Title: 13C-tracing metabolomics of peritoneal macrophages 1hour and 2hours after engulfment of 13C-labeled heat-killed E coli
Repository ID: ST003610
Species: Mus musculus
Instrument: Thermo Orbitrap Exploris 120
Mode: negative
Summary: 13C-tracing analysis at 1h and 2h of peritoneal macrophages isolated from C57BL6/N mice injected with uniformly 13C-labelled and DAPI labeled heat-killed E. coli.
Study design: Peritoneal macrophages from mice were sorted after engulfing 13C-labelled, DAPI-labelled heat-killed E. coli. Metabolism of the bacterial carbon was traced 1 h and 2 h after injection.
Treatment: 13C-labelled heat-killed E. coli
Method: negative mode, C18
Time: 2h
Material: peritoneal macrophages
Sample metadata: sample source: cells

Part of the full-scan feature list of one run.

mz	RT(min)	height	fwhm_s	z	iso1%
94.981	4.20	1.9e5	2	-	-
126.965	4.21	4.5e5	5	-	-
117.929	4.21	4.9e5	4	-	-
164.896	4.21	2.5e5	55	-	-
127.001	4.22	4.3e5	2	-	-
160.893	4.23	4.1e5	2	-	-
158.893	4.23	2.3e5	1	-	-
89.024	4.23	1.2e5	2	-	-
159.894	4.23	3.9e5	5	-	-
239.871	4.23	1.8e5	35	-	-
78.919	4.24	3.9e5	5	-	-
156.895	4.24	3.4e5	21	-	-
94.981	4.24	1.7e5	1	-	-
68.014	4.25	1.3e5	11	-	-
109.041	4.25	8.2e4	13	-	-
158.893	4.26	2.1e5	3	-	-
159.894	4.27	3.8e5	3	-	-
238.870	4.27	3.2e5	28	-	-
89.024	4.27	1.2e5	6	-	-
96.960	4.27	9.5e4	25	-	-
126.965	4.27	4.5e5	2	-	-
83.025	4.27	3.1e5	13	-	-
234.872	4.28	2.7e5	7	-	-
118.927	4.28	1.2e5	19	-	-
195.906	4.29	4.5e5	4	-	-
80.917	4.30	3.9e5	2	-	-
158.893	4.30	2.2e5	6	-	-
160.893	4.30	4.2e5	3	-	-
109.041	4.30	7.2e4	4	-	-
159.894	4.31	3.9e5	3	-	-
160.893	4.32	3.9e5	1	-	-
80.917	4.32	3.9e5	3	-	-
101.024	4.32	1.3e5	3	-	-
96.970	4.33	1.9e5	5	-	-
126.965	4.34	4.7e5	4	-	-
234.872	4.35	2.6e5	22	-	-
117.929	4.35	4.3e5	2	-	-
160.893	4.35	4.0e5	2	-	-
114.934	4.36	1.9e5	2	-	-
96.970	4.36	1.8e5	13	-	-
160.893	4.37	4.0e5	2	-	-
156.895	4.37	3.5e5	9	-	-
161.894	4.37	2.5e5	25	-	-
126.965	4.38	4.3e5	2	-	-
159.894	4.38	3.8e5	2	-	-
109.041	4.38	6.1e4	5	-	-
80.917	4.39	4.1e5	2	-	-
117.929	4.39	4.4e5	5	-	-
93.021	4.39	1.2e5	9	-	-
126.965	4.40	4.4e5	2	-	-
158.893	4.41	2.3e5	3	-	-
98.025	4.41	7.1e4	14	-	-
80.917	4.41	3.8e5	1	-	-
159.894	4.42	3.9e5	2	-	-
114.934	4.42	2.0e5	5	-	-
195.906	4.43	4.0e5	1	-	-
83.025	4.43	3.1e5	9	-	-
68.014	4.43	1.4e5	13	-	-
121.030	4.43	7.0e4	20	-	-
80.917	4.43	4.0e5	1	-	-
117.929	4.45	3.9e5	2	-	-
97.041	4.45	5.7e4	33	-	-
83.025	4.46	2.9e5	2	-	-
115.040	4.46	9.9e4	6	-	-
160.893	4.46	4.0e5	8	-	-
155.002	4.47	1.7e5	3	-	-
166.994	4.47	1.1e5	26	-	-
78.919	4.48	3.9e5	5	-	-
117.929	4.49	3.8e5	1	-	-
159.894	4.49	3.7e5	4	-	-
158.893	4.49	2.1e5	2	-	-
80.917	4.50	3.9e5	5	-	-
114.934	4.50	1.8e5	3	-	-
117.929	4.51	3.8e5	2	-	-
101.024	4.51	1.2e5	2	-	-
126.965	4.52	4.4e5	2	-	-
83.025	4.52	2.6e5	3	-	-
155.002	4.53	1.5e5	15	-	-
195.906	4.53	3.7e5	6	-	-
115.040	4.54	9.9e4	7	-	-
120.032	4.54	3.2e5	41	-	-
114.934	4.54	1.7e5	3	-	-
93.021	4.54	1.2e5	5	-	-
126.965	4.55	4.5e5	2	-	-
160.893	4.55	3.8e5	5	-	-
117.929	4.56	3.9e5	6	-	-
78.919	4.56	3.9e5	11	-	-
83.025	4.56	2.9e5	2	-	-
98.025	4.56	8.4e4	12	-	-
159.894	4.58	3.7e5	7	-	-
93.021	4.58	1.2e5	2	-	-
83.025	4.59	3.0e5	2	-	-
109.041	4.59	7.0e4	9	-	-
162.893	4.59	5.5e5	2	-	-
96.970	4.59	1.5e5	3	-	-
118.927	4.60	9.3e4	4	-	-
126.965	4.60	4.4e5	1	-	-
114.934	4.60	1.7e5	4	-	-
96.970	4.62	1.4e5	2	-	-
126.965	4.63	4.3e5	2	-	-
160.893	4.63	3.6e5	1	-	-
158.893	4.63	2.1e5	5	-	-
114.934	4.63	1.7e5	1	-	-
161.894	4.64	2.0e5	1	-	-
114.934	4.64	1.5e5	2	-	-
96.970	4.64	1.4e5	1	-	-
83.025	4.65	3.2e5	4	-	-
98.025	4.65	8.1e4	6	-	-
160.893	4.65	3.6e5	1	-	-
117.929	4.65	3.6e5	4	-	-
120.032	4.65	3.0e5	6	-	-
161.894	4.66	2.1e5	1	-	-
96.970	4.66	1.3e5	1	-	-
156.895	4.67	3.1e5	5	-	-
114.934	4.67	1.6e5	4	-	-
101.024	4.67	1.4e5	11	1	6
159.894	4.68	3.5e5	4	-	-
93.021	4.68	1.4e5	9	-	-
160.893	4.68	3.7e5	3	-	-
162.893	4.68	5.5e5	4	-	-
161.894	4.68	2.1e5	4	-	-
126.965	4.70	4.5e5	3	-	-
80.917	4.70	3.9e5	1	-	-
96.970	4.70	1.3e5	19	-	-
83.025	4.70	2.9e5	2	-	-
234.872	4.71	2.1e5	3	-	-
132.923	4.71	8.6e4	34	-	-
158.893	4.72	2.1e5	5	-	-
117.929	4.72	3.4e5	2	-	-
83.025	4.72	2.4e5	1	-	-
114.934	4.72	1.7e5	3	-	-
126.965	4.73	4.7e5	2	-	-
80.917	4.73	4.0e5	3	-	-
160.893	4.73	3.8e5	2	-	-
187.010	4.73	9.3e4	5	-	-
162.893	4.74	5.2e5	2	-	-
75.009	4.74	1.2e5	14	-	-
98.025	4.74	7.9e4	6	-	-
83.025	4.74	2.9e5	1	-	-
74.025	4.75	6.5e4	70	-	-
112.986	4.75	3.1e5	3	-	-
78.919	4.76	3.7e5	4	-	-
115.040	4.77	8.8e4	2	-	-
162.893	4.77	5.2e5	2	-	-
80.917	4.77	4.0e5	2	-	-
112.986	4.77	3.1e5	2	-	-
187.010	4.77	9.7e4	2	-	-
160.893	4.77	3.6e5	11	-	-
117.929	4.77	3.4e5	2	-	-
158.893	4.77	1.8e5	2	-	-
159.894	4.78	3.4e5	5	-	-
101.024	4.78	1.2e5	3	-	-
83.025	4.78	2.9e5	2	-	-
114.934	4.79	1.7e5	2	-	-
129.056	4.79	7.3e4	6	-	-
126.965	4.80	4.3e5	1	-	-
162.893	4.80	5.3e5	1	-	-
117.929	4.80	3.6e5	1	-	-
156.895	4.80	3.2e5	3	-	-
112.986	4.80	3.2e5	1	1	2
120.032	4.80	3.1e5	5	-	-
187.010	4.80	1.0e5	5	-	-
80.917	4.81	3.8e5	1	-	-
118.927	4.81	9.5e4	18	-	-
162.893	4.82	5.0e5	4	-	-
117.929	4.82	3.5e5	4	-	-
83.025	4.82	2.8e5	7	-	-
114.934	4.82	1.6e5	1	-	-
68.014	4.82	1.3e5	5	-	-
120.032	4.82	2.9e5	2	-	-
132.923	4.82	8.9e4	9	-	-
126.965	4.83	4.4e5	4	-	-
114.934	4.84	1.6e5	4	-	-
103.040	4.84	2.2e5	5	-	-
156.895	4.85	2.9e5	5	-	-
68.014	4.86	1.1e5	1	-	-
80.917	4.87	3.8e5	4	-	-
174.992	4.88	5.7e4	8	-	-
114.934	4.88	1.6e5	7	-	-
159.894	4.89	3.2e5	6	-	-
164.896	4.89	1.8e5	1	-	-
80.917	4.90	3.7e5	1	-	-
117.929	4.90	3.1e5	1	-	-
83.025	4.90	2.2e5	1	-	-
188.972	4.91	8.0e4	7	-	-
80.917	4.92	3.9e5	2	-	-
201.026	4.92	1.4e5	16	-	-
93.021	4.92	1.3e5	11	-	-
83.025	4.93	2.6e5	3	-	-
80.917	4.94	4.0e5	4	-	-
117.929	4.94	3.5e5	4	-	-
120.032	4.94	3.2e5	6	-	-
126.965	4.94	4.3e5	4	-	-
112.986	4.94	3.0e5	5	-	-
160.893	4.95	3.2e5	1	-	-
103.040	4.95	2.3e5	5	-	-
158.893	4.95	1.7e5	3	-	-
187.010	4.95	9.7e4	2	-	-
160.893	4.96	3.1e5	4	-	-
132.923	4.96	7.9e4	3	-	-
112.986	4.97	3.0e5	3	-	-
118.927	4.97	7.8e4	3	-	-
117.929	4.98	3.2e5	2	-	-
83.025	4.98	2.5e5	1	-	-
68.014	4.98	1.2e5	4	-	-
162.893	4.99	4.9e5	2	-	-
117.929	4.99	3.0e5	1	-	-
83.025	4.99	2.4e5	1	-	-
